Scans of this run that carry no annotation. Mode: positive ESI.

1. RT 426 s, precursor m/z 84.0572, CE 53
56.050   999
65.987   110
74.097   201

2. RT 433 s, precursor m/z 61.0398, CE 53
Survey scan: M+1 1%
61.040   999

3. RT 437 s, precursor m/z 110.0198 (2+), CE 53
55.573   999
62.061   648
68.666   679
75.346   788
91.948   850
102.177   812
115.766   861
153.606   817
167.971   844
173.173   808
208.724   914
210.783   861

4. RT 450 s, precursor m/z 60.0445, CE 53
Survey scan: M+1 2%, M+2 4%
60.045   999
60.081   103

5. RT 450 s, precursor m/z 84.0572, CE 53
56.050   999
57.070   80
74.097   175

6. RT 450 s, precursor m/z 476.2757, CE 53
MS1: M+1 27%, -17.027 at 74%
67.055   330
79.054   498
83.956   265
91.054   872
91.947   630
91.953   999
98.985   950
142.046   283
330.774   316

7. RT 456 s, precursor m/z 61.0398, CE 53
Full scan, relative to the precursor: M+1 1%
61.040   999

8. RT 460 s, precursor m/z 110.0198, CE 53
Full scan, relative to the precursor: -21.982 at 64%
52.284   665
70.180   826
87.004   999
89.482   727
91.950   954

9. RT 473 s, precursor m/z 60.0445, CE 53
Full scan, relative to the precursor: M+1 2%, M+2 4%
60.045   999
60.056   127
60.081   128

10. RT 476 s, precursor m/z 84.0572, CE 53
56.050   999
64.891   135
74.097   279

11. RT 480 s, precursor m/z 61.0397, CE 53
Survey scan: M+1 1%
61.040   999

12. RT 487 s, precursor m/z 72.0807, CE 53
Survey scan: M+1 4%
55.055   12
72.081   999

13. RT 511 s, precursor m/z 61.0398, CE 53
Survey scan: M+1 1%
61.040   999
61.085   33

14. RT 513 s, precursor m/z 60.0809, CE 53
60.045   999
60.081   846

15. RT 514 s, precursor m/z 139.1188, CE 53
56.943   15
72.937   10
74.087   18
92.111   999
139.119   28

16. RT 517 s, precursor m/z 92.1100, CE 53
52.019   68
56.005   26
61.065   31
74.087   88
84.064   33
92.111   999

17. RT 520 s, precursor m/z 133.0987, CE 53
86.097   214
87.100   999
92.110   20

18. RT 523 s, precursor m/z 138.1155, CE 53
75.076   527
91.107   966
92.111   999
123.951   291

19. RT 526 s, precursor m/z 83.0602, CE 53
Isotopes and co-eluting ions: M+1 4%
54.255   364
83.061   999

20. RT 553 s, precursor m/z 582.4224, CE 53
50.260   699
62.851   777
63.838   713
91.285   934
120.360   999
311.241   955
533.790   987

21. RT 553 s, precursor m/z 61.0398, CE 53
59.967   7
61.011   362
61.040   999
61.085   7

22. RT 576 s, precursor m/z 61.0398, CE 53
61.011   6
61.040   999
61.085   9

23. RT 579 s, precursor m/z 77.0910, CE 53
57.052   36
59.068   999
60.057   73
61.065   417
77.091   558

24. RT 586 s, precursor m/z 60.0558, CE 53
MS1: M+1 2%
60.056   999
60.081   26

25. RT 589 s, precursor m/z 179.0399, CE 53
56.483   160
70.378   150
83.694   177
88.483   176
103.407   168
125.016   999
136.022   230

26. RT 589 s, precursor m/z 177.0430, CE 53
52.916   705
55.075   749
79.002   881
91.950   999

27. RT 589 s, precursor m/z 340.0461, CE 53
55.104   750
58.783   948
73.664   946
74.634   806
90.092   907
95.558   908
123.542   884
128.054   871
304.373   999

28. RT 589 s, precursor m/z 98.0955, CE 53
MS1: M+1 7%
57.802   50
60.780   64
62.398   59
68.865   52
70.065   581
72.449   70
98.097   999

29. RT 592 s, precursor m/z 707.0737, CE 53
51.388   525
61.716   617
80.136   679
93.757   663
98.966   999
162.689   707
164.349   733
190.770   713

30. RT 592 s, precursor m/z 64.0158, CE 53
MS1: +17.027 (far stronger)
51.987   402
58.963   440
59.482   406
64.019   999

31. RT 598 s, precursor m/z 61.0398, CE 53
61.040   999

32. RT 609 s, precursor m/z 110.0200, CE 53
54.445   840
61.885   830
63.352   797
66.220   999
78.720   869
103.568   885

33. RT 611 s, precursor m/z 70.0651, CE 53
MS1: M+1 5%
68.050   19
70.065   999

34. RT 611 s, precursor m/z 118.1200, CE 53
58.066   999
59.073   479

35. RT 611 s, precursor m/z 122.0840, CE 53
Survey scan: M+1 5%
75.076   999
122.085   135

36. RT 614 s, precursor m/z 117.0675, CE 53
58.066   69
59.073   31
70.065   279
71.069   999

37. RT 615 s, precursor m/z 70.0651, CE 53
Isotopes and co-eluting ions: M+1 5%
50.287   999

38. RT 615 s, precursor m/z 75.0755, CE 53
73.060   17
75.076   999

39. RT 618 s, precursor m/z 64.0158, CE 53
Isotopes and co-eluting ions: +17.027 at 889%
50.934   502
51.145   410
52.151   401
52.712   395
53.941   387
55.260   414
56.732   408
57.174   392
58.237   403
58.240   425
58.960   354
59.460   426
61.228   459
61.750   448
64.018   999

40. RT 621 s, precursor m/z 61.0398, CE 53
51.356   10
61.040   999

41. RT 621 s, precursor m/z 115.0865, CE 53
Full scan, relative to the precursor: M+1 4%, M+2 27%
70.065   999
115.087   11

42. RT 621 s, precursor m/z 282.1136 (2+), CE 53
54.034   312
55.042   422
66.034   76
68.431   79
69.045   268
69.243   84
81.045   194
82.053   311
93.045   94
110.071   958
123.079   999
124.088   731
137.083   94
246.039   95
247.595   92
263.554   109
282.110   84
343.784   91

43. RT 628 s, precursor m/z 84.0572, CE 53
56.050   999
61.968   217
67.097   194

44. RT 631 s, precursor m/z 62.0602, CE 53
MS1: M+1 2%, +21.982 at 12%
62.060   999

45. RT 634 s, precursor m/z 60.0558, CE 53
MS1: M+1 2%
60.056   999
60.081   69

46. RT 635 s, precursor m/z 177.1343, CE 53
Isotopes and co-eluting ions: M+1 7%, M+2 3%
59.074   226
59.551   235
108.352   203
111.377   255
118.087   999

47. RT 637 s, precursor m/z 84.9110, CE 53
84.912   999

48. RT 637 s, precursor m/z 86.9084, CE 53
86.909   999

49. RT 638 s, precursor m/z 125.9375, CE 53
84.912   999

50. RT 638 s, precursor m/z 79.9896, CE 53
51.151   841
62.070   999
64.295   891

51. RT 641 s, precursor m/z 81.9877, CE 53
57.054   999
58.572   845
62.342   818
69.449   999
80.338   930

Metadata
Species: Rattus norvegicus
Instrument: Thermo Q Exactive Orbitrap
Material: serum
Health: control (group housed)
Treatment: fluoxetine
Time: 3 weeks treatment
Dose: 15 mg/kg/day
Sample: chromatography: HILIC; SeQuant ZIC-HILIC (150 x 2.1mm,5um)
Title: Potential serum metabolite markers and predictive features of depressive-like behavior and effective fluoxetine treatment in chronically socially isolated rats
